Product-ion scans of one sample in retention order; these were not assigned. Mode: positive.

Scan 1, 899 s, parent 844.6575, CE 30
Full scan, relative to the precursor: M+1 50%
MAIN PEAKS (20-100%):
184.074
OTHER PEAKS (0-20%):
86.097

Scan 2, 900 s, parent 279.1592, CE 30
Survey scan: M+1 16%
MAIN PEAKS (20-100%):
149.024
OTHER PEAKS (0-20%):
57.071 81.071 95.086 109.102 150.027

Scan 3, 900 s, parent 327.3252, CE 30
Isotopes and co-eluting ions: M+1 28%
MAIN PEAKS (20-100%):
57.071 71.086 85.102 145.123

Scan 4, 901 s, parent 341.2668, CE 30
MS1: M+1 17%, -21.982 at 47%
MAIN PEAKS (20-100%):
341.266
OTHER PEAKS (0-20%):
110.060 189.965 274.137

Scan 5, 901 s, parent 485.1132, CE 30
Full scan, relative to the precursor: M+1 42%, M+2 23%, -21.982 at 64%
MAIN PEAKS (20-100%):
192.198 313.273 456.105 485.114

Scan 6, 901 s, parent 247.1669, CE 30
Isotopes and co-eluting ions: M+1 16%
MAIN PEAKS (20-100%):
124.087
OTHER PEAKS (0-20%):
125.091

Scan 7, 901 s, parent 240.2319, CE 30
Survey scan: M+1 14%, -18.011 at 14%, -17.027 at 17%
MAIN PEAKS (20-100%):
57.071 58.066 66.931 69.071 69.981 71.086 83.086 97.102 111.117 240.234

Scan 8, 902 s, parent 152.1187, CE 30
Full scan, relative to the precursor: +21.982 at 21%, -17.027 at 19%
MAIN PEAKS (20-100%):
88.005 97.010 98.008 111.021 152.119
OTHER PEAKS (0-20%):
87.005 89.003 106.015 115.964 133.975

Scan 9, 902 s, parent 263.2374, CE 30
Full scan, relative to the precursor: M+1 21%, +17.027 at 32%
MAIN PEAKS (20-100%):
52.071 81.071 95.086 121.103

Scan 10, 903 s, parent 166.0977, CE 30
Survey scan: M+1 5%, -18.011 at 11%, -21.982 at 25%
MAIN PEAKS (20-100%):
124.087 166.098
OTHER PEAKS (0-20%):
84.960 107.061 125.071 125.083 125.091 148.087

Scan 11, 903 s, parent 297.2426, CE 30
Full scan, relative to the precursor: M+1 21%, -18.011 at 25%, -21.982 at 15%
MAIN PEAKS (20-100%):
67.055 81.070 83.086 93.071 95.086 107.086 109.102 121.102 135.117 251.237

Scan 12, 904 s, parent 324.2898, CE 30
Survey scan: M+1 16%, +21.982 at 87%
MAIN PEAKS (20-100%):
57.071 81.071 83.086 95.086 135.118 204.773 281.045 284.295

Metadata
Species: Zea mays
MS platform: Thermo Q Exactive Orbitrap
Study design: Maize plants were grown under different temperature regimes (normal, hot day, hot day and hot night). Developing kernels were sampled at several days after pollination.
Method: positive mode
Time: 16 days after pollination
Material: Maize kernel
Treatment: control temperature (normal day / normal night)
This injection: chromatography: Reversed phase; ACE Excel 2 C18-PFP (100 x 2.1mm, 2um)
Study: 2014 Biotron Experiment Metabolites
